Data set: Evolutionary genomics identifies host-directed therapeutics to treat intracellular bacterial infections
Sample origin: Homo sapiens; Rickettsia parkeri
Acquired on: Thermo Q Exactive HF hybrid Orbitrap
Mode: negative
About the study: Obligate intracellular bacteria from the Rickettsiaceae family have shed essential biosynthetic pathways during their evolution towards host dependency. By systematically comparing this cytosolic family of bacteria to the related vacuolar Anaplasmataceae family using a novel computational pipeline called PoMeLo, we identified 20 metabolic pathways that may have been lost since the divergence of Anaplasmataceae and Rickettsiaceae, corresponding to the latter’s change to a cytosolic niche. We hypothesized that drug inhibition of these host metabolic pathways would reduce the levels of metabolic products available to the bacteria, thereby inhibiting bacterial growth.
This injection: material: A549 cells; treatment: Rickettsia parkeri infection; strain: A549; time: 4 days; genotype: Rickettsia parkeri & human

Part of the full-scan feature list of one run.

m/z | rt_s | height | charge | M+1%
145.942 | 61 | 1.0e6 | - | -
134.047 | 61 | 1.0e6 | - | -
203.937 | 61 | 7.8e5 | - | -
336.859 | 61 | 4.6e5 | - | -
194.924 | 61 | 4.1e5 | - | -
335.862 | 61 | 3.1e5 | - | -
196.894 | 61 | 2.6e5 | - | -
148.919 | 61 | 2.5e5 | - | -
338.859 | 61 | 2.1e5 | - | -
88.004 | 61 | 1.9e5 | - | -
101.952 | 61 | 1.6e5 | - | -
147.942 | 61 | 1.5e5 | - | -
258.080 | 61 | 1.5e5 | - | -
191.928 | 61 | 1.5e5 | - | -
326.830 | 61 | 1.4e5 | - | -
210.059 | 61 | 1.3e5 | - | -
130.087 | 61 | 1.3e5 | - | -
146.971 | 61 | 1.3e5 | - | -
231.945 | 61 | 1.3e5 | - | -
148.939 | 61 | 1.1e5 | - | -
172.958 | 61 | 1.1e5 | - | -
88.040 | 61 | 1.1e5 | - | -
215.868 | 61 | 1.1e6 | - | -
82.954 | 61 | 6.0e5 | - | -
207.931 | 61 | 4.6e5 | - | -
117.929 | 61 | 3.7e5 | - | -
78.959 | 61 | 2.2e5 | - | -
174.956 | 61 | 2.0e5 | - | -
84.951 | 61 | 1.8e5 | - | -
348.859 | 61 | 1.1e5 | - | -
187.861 | 61 | 3.3e5 | - | -
158.847 | 62 | 1.1e6 | - | -
128.878 | 62 | 1.0e6 | - | -
136.910 | 62 | 8.2e5 | - | -
182.896 | 62 | 5.5e5 | - | -
98.949 | 62 | 4.3e5 | - | -
161.842 | 62 | 3.4e5 | - | -
163.839 | 62 | 3.2e5 | - | -
162.877 | 62 | 2.6e5 | - | -
174.865 | 62 | 2.5e5 | - | -
138.907 | 62 | 2.3e5 | - | -
321.872 | 62 | 1.8e5 | - | -
162.803 | 62 | 1.3e5 | - | -
130.875 | 62 | 1.2e5 | - | -
162.799 | 62 | 1.2e5 | - | -
248.961 | 62 | 1.3e6 | - | -
229.937 | 62 | 1.1e6 | - | -
390.870 | 62 | 9.7e5 | 1 | 21
152.035 | 62 | 9.3e5 | - | -
326.903 | 62 | 7.0e5 | - | -
238.932 | 62 | 6.5e5 | - | -
339.912 | 62 | 6.3e5 | - | -
367.907 | 62 | 5.9e5 | - | -
233.930 | 62 | 4.7e5 | - | -
223.900 | 62 | 4.4e5 | - | -
316.948 | 62 | 4.4e5 | - | -
306.919 | 62 | 4.4e5 | - | -
138.860 | 62 | 4.3e5 | - | -
357.878 | 62 | 3.9e5 | - | -
430.863 | 62 | 3.7e5 | - | -
316.875 | 62 | 3.7e5 | - | -
123.902 | 62 | 3.7e5 | - | -
248.887 | 62 | 3.3e5 | - | -
349.867 | 62 | 3.3e5 | 1 | 11
134.894 | 62 | 2.9e5 | - | -
128.960 | 62 | 2.8e5 | - | -
339.838 | 62 | 2.8e5 | - | -
186.934 | 62 | 2.7e5 | - | -
384.862 | 62 | 2.6e5 | - | -
360.881 | 62 | 2.6e5 | - | -
296.890 | 62 | 2.5e5 | - | -
347.849 | 62 | 2.4e5 | - | -
177.913 | 62 | 2.2e5 | - | -
297.925 | 62 | 2.1e5 | - | -
188.941 | 62 | 2.1e5 | - | -
412.852 | 62 | 2.1e5 | - | -
240.929 | 62 | 2.1e5 | - | -
222.903 | 62 | 2.0e5 | - | -
228.903 | 62 | 2.0e5 | - | -
157.931 | 62 | 1.9e5 | - | -
119.947 | 62 | 1.9e5 | - | -
435.894 | 62 | 1.9e5 | - | -
417.854 | 62 | 1.9e5 | - | -
352.847 | 62 | 1.8e5 | - | -
249.942 | 62 | 1.7e5 | - | -
99.926 | 62 | 1.7e5 | - | -
408.881 | 62 | 1.6e5 | - | -
125.900 | 62 | 1.6e5 | - | -
374.833 | 62 | 1.4e5 | - | -
407.826 | 62 | 1.4e5 | - | -
493.819 | 62 | 1.4e5 | - | -
521.814 | 62 | 1.4e5 | - | -
250.884 | 62 | 1.4e5 | - | -
425.865 | 62 | 1.3e5 | - | -
111.020 | 62 | 1.3e5 | - | -
344.865 | 62 | 1.3e5 | - | -
328.904 | 62 | 1.3e5 | - | -
185.947 | 62 | 1.2e5 | - | -
349.846 | 62 | 1.2e5 | - | -
142.944 | 62 | 1.1e5 | - | -
318.872 | 62 | 1.1e5 | - | -
178.904 | 62 | 1.1e5 | - | -
341.835 | 62 | 1.1e5 | - | -
475.810 | 62 | 1.0e5 | - | -
386.860 | 62 | 9.9e4 | - | -
134.838 | 62 | 9.8e4 | - | -
135.971 | 63 | 9.9e5 | - | -
197.020 | 63 | 4.2e5 | - | -
394.891 | 63 | 2.6e5 | - | -
129.976 | 63 | 1.3e5 | - | -
384.936 | 63 | 1.1e5 | - | -
80.975 | 63 | 6.5e5 | - | -
109.041 | 63 | 4.5e5 | - | -
172.991 | 63 | 4.3e5 | - | -
151.040 | 63 | 2.4e5 | - | -
337.206 | 63 | 2.3e5 | - | -
140.986 | 63 | 1.9e5 | - | -
227.129 | 63 | 1.8e5 | - | -
281.212 | 63 | 1.5e5 | - | -
281.116 | 63 | 1.2e5 | - | -
68.014 | 63 | 1.1e5 | - | -
144.923 | 64 | 3.1e5 | - | -
199.134 | 64 | 2.7e5 | - | -
267.160 | 64 | 1.2e5 | - | -
171.981 | 64 | 1.0e5 | - | -
255.822 | 64 | 9.1e5 | - | -
205.840 | 64 | 6.5e5 | - | -
253.145 | 64 | 6.1e5 | 1 | 13
207.837 | 64 | 5.4e5 | - | -
187.861 | 64 | 3.6e5 | - | -
122.036 | 64 | 3.5e5 | - | -
189.858 | 64 | 2.7e5 | - | -
259.816 | 64 | 2.6e5 | - | -
106.041 | 64 | 2.2e5 | - | -
95.025 | 64 | 2.2e5 | - | -
209.834 | 64 | 2.0e5 | - | -
279.164 | 64 | 1.3e5 | - | -
209.155 | 64 | 1.2e5 | - | -
279.196 | 64 | 1.1e5 | - | -
89.024 | 64 | 1.1e6 | - | -
157.872 | 64 | 9.0e5 | - | -
257.819 | 64 | 8.2e5 | - | -
144.045 | 64 | 3.7e5 | - | -
100.934 | 64 | 3.4e5 | - | -
130.992 | 64 | 2.3e5 | - | -
148.070 | 64 | 1.9e5 | - | -
249.150 | 64 | 1.3e5 | - | -
241.144 | 64 | 1.1e5 | - | -
127.040 | 64 | 1.0e5 | - | -
165.979 | 65 | 1.3e6 | 1 | 8
333.135 | 65 | 7.8e5 | - | -
228.846 | 65 | 5.0e5 | - | -
230.843 | 65 | 3.8e5 | - | -
323.106 | 65 | 3.7e5 | - | -
277.145 | 65 | 3.2e5 | - | -
91.020 | 65 | 2.3e5 | - | -
66.287 | 65 | 2.0e5 | - | -
411.078 | 65 | 1.9e5 | - | -
452.081 | 65 | 1.4e5 | - | -
66.289 | 65 | 1.3e5 | - | -
325.103 | 65 | 1.2e5 | - | -
92.025 | 65 | 1.1e5 | - | -
115.934 | 65 | 2.4e5 | - | -
159.916 | 65 | 2.2e5 | - | -
182.874 | 65 | 2.2e5 | - | -
271.893 | 65 | 2.2e5 | - | -
223.858 | 65 | 1.2e5 | - | -
325.184 | 65 | 1.2e5 | - | -
255.160 | 65 | 1.0e5 | - | -
168.103 | 65 | 9.9e4 | - | -
216.883 | 66 | 1.1e6 | - | -
274.859 | 66 | 1.1e6 | - | -
203.906 | 66 | 1.0e6 | - | -
301.835 | 66 | 1.0e6 | - | -
204.859 | 66 | 7.4e5 | - | -
324.841 | 66 | 7.2e5 | - | -
251.852 | 66 | 6.8e5 | - | -
245.817 | 66 | 6.2e5 | - | -
262.835 | 66 | 5.8e5 | - | -
230.860 | 66 | 5.6e5 | - | -
268.822 | 66 | 4.2e5 | - | -
115.921 | 66 | 4.2e5 | - | -
244.909 | 66 | 3.7e5 | - | -
207.854 | 66 | 3.4e5 | - | -
210.847 | 66 | 3.4e5 | - | -
253.849 | 66 | 2.7e5 | - | -
135.045 | 66 | 2.6e5 | - | -
239.828 | 66 | 2.5e5 | - | -
125.963 | 66 | 2.4e5 | - | -
186.904 | 66 | 2.3e5 | - | -
233.873 | 66 | 2.3e5 | - | -
101.024 | 66 | 2.0e5 | - | -
197.888 | 66 | 1.9e5 | - | -
381.232 | 66 | 1.9e5 | - | -
90.987 | 66 | 1.7e5 | - | -
211.134 | 66 | 1.3e5 | - | -
172.893 | 66 | 1.2e5 | - | -
284.871 | 66 | 1.2e5 | - | -
352.159 | 66 | 7.4e5 | 1 | 19
222.811 | 66 | 6.8e5 | - | -
533.292 | 66 | 6.7e5 | - | -
273.134 | 66 | 6.3e5 | 1 | 21
193.877 | 66 | 4.9e5 | - | -
329.153 | 66 | 4.5e5 | - | -
303.831 | 66 | 4.2e5 | - | -
236.105 | 66 | 3.9e5 | - | -
311.169 | 66 | 3.4e5 | 1 | 19
221.154 | 66 | 3.1e5 | - | -
361.163 | 66 | 2.9e5 | - | -
523.263 | 66 | 1.9e5 | - | -
215.093 | 66 | 1.6e5 | - | -
195.874 | 66 | 1.6e5 | - | -
212.864 | 66 | 1.4e5 | - | -
331.150 | 66 | 1.3e5 | - | -
257.140 | 66 | 1.1e5 | - | -
185.118 | 66 | 1.1e5 | - | -
103.040 | 66 | 9.6e4 | - | -
187.842 | 67 | 7.6e5 | - | -
278.828 | 67 | 7.1e5 | - | -
280.825 | 67 | 4.9e5 | - | -
181.853 | 67 | 4.3e5 | - | -
210.867 | 67 | 3.3e5 | - | -
82.972 | 67 | 2.8e5 | - | -
197.118 | 67 | 2.6e5 | - | -
184.848 | 67 | 1.5e5 | - | -
282.822 | 67 | 1.1e5 | - | -
407.169 | 67 | 1.1e5 | - | -
373.010 | 67 | 9.6e4 | - | -
353.200 | 67 | 9.2e5 | 1 | 19
121.913 | 67 | 1.0e5 | - | -
299.259 | 67 | 8.6e5 | 1 | 20
157.872 | 67 | 6.2e5 | - | -
171.103 | 67 | 4.1e5 | 1 | 13
426.968 | 67 | 2.6e5 | - | -
194.989 | 67 | 2.2e5 | - | -
159.869 | 67 | 1.8e5 | - | -
213.113 | 67 | 1.6e5 | - | -
273.017 | 67 | 1.2e5 | - | -
297.243 | 68 | 1.2e6 | 1 | 22
155.874 | 68 | 1.0e6 | - | -
375.242 | 68 | 6.7e5 | 1 | 23
211.098 | 68 | 2.4e5 | - | -
239.129 | 68 | 2.4e5 | - | -
402.261 | 68 | 1.4e5 | - | -
407.253 | 68 | 1.3e5 | - | -
341.004 | 68 | 1.2e5 | - | -
127.015 | 68 | 2.5e5 | - | -
213.015 | 68 | 2.3e5 | - | -
187.134 | 68 | 2.1e5 | - | -
169.087 | 68 | 1.8e5 | - | -
291.007 | 68 | 1.7e5 | - | -
157.087 | 68 | 1.4e5 | - | -
183.103 | 68 | 1.4e5 | - | -
285.243 | 68 | 1.3e5 | - | -
289.106 | 68 | 1.0e5 | - | -
345.147 | 68 | 1.0e5 | - | -
305.179 | 68 | 9.8e4 | - | -
229.144 | 69 | 3.4e5 | - | -
371.059 | 69 | 1.3e5 | - | -
351.218 | 70 | 1.0e6 | 1 | 22
339.215 | 70 | 4.8e5 | 1 | 19
307.205 | 70 | 3.3e5 | 1 | 24
387.194 | 70 | 2.1e5 | - | -
241.011 | 70 | 1.9e5 | - | -
215.165 | 70 | 1.8e5 | - | -
329.187 | 70 | 1.6e5 | - | -
308.998 | 70 | 1.3e5 | - | -
417.158 | 70 | 1.1e5 | - | -
117.019 | 70 | 1.1e5 | - | -
311.186 | 70 | 9.5e5 | 1 | 20
182.009 | 70 | 9.5e5 | 1 | 9
173.118 | 70 | 7.0e5 | - | -
199.097 | 70 | 5.2e5 | 1 | 12
163.040 | 70 | 3.2e5 | - | -
197.082 | 70 | 2.8e5 | - | -
209.004 | 70 | 2.0e5 | - | -
269.212 | 70 | 2.0e5 | - | -
201.150 | 70 | 2.0e5 | - | -
479.284 | 70 | 1.9e5 | 1 | 36
273.134 | 70 | 1.8e5 | - | -
149.024 | 70 | 1.4e5 | - | -
259.119 | 70 | 1.4e5 | - | -
257.212 | 70 | 1.2e5 | - | -
323.014 | 70 | 1.2e5 | - | -
106.041 | 70 | 1.2e5 | - | -
397.227 | 70 | 3.3e5 | - | -
108.045 | 70 | 1.1e5 | - | -
285.207 | 71 | 3.4e5 | - | -
91.019 | 71 | 2.0e5 | - | -
295.035 | 71 | 2.0e5 | - | -
255.087 | 71 | 1.6e5 | - | -
136.040 | 71 | 1.5e5 | - | -
243.197 | 71 | 1.5e5 | - | -
160.878 | 71 | 1.4e5 | - | -
162.876 | 71 | 1.3e5 | - | -
132.868 | 71 | 1.1e6 | - | -
134.865 | 71 | 8.6e5 | - | -
205.840 | 71 | 4.2e5 | - | -
207.837 | 71 | 3.8e5 | - | -
305.064 | 71 | 3.5e5 | - | -
136.863 | 71 | 3.2e5 | - | -
215.868 | 71 | 3.0e5 | - | -
163.839 | 71 | 2.1e5 | - | -
217.866 | 71 | 1.7e5 | - | -
209.834 | 71 | 1.2e5 | - | -
371.244 | 71 | 1.1e5 | - | -
172.868 | 72 | 5.7e5 | - | -
173.082 | 72 | 3.3e5 | - | -
128.878 | 72 | 3.0e5 | - | -
231.087 | 72 | 1.9e5 | - | -
265.851 | 72 | 1.4e5 | - | -
215.129 | 72 | 1.2e5 | - | -
329.270 | 72 | 1.2e5 | - | -
126.056 | 72 | 1.1e5 | - | -
271.192 | 72 | 2.4e5 | - | -
193.087 | 72 | 1.7e5 | - | -
254.031 | 72 | 1.4e5 | - | -
61.988 | 72 | 1.3e6 | - | -
170.871 | 72 | 9.1e5 | - | -
255.822 | 72 | 8.3e5 | - | -
257.819 | 72 | 8.0e5 | - | -
270.026 | 72 | 7.4e5 | 1 | 11
167.002 | 72 | 2.9e5 | - | -
259.816 | 72 | 2.5e5 | - | -
141.056 | 72 | 1.6e5 | - | -
159.007 | 72 | 1.4e5 | - | -
143.071 | 72 | 1.2e5 | - | -
129.976 | 72 | 1.0e5 | - | -
122.025 | 73 | 8.8e5 | - | -
252.073 | 73 | 7.9e5 | 1 | 8
187.861 | 73 | 7.5e5 | - | -
195.139 | 73 | 6.2e5 | - | -
185.082 | 73 | 5.8e5 | 1 | 9
158.847 | 73 | 5.6e5 | - | -
166.833 | 73 | 3.0e5 | - | -
176.998 | 73 | 3.0e5 | - | -
257.140 | 73 | 2.9e5 | - | -
94.995 | 73 | 2.5e5 | - | -
90.988 | 73 | 2.2e5 | - | -
161.842 | 73 | 2.1e5 | - | -
128.035 | 73 | 1.7e5 | - | -
441.253 | 73 | 1.7e5 | - | -
155.071 | 73 | 1.7e5 | - | -
365.002 | 73 | 1.4e5 | - | -
174.865 | 73 | 1.1e5 | - | -
279.127 | 73 | 9.9e4 | - | -
269.176 | 73 | 9.6e4 | - | -
225.017 | 73 | 6.7e5 | - | -
257.176 | 73 | 4.2e5 | - | -
343.213 | 73 | 2.7e5 | - | -
146.987 | 73 | 1.8e5 | - | -
129.056 | 74 | 4.0e5 | - | -
253.145 | 74 | 1.3e5 | - | -
214.988 | 74 | 1.2e5 | - | -
173.118 | 74 | 1.0e6 | 1 | 9
127.076 | 74 | 4.5e5 | 1 | 7
187.134 | 74 | 3.5e5 | - | -
226.995 | 74 | 2.2e5 | - | -
91.020 | 74 | 1.8e5 | - | -
112.040 | 74 | 1.1e5 | - | -
165.056 | 74 | 1.0e5 | - | -
201.077 | 74 | 9.7e4 | - | -
243.160 | 75 | 8.5e5 | 1 | 14
185.050 | 75 | 4.8e5 | - | -
189.858 | 75 | 4.5e5 | - | -
183.066 | 75 | 3.2e5 | - | -
160.881 | 75 | 1.3e5 | - | -
407.188 | 75 | 1.3e5 | - | -
148.965 | 75 | 1.3e5 | - | -
162.879 | 75 | 1.3e5 | - | -
270.207 | 75 | 1.3e5 | - | -
267.848 | 75 | 9.9e4 | - | -
187.097 | 75 | 3.8e5 | - | -
125.061 | 75 | 2.5e5 | - | -
169.051 | 75 | 2.8e5 | - | -
385.253 | 75 | 2.0e5 | - | -
188.998 | 75 | 1.1e5 | - | -
141.868 | 75 | 1.0e5 | - | -
284.223 | 76 | 7.4e5 | - | -
471.115 | 76 | 1.6e5 | - | -
273.967 | 76 | 1.5e5 | - | -
383.144 | 76 | 1.1e5 | - | -
318.737 | 76 | 1.0e6 | - | -
287.747 | 76 | 8.6e5 | - | -
289.744 | 76 | 8.4e5 | - | -
159.103 | 76 | 8.2e5 | - | -
315.181 | 76 | 5.4e5 | 1 | 15
256.772 | 76 | 4.4e5 | - | -
279.796 | 76 | 3.5e5 | - | -
92.996 | 76 | 3.5e5 | - | -
393.172 | 76 | 3.2e5 | 1 | 27
92.007 | 76 | 3.0e5 | - | -
250.782 | 76 | 2.6e5 | - | -
262.806 | 76 | 2.2e5 | - | -
313.839 | 76 | 1.9e5 | - | -
81.297 | 76 | 1.0e5 | - | -
243.124 | 76 | 1.0e5 | - | -
229.144 | 77 | 7.8e5 | - | -
227.129 | 77 | 5.4e5 | - | -
224.803 | 77 | 5.2e5 | - | -
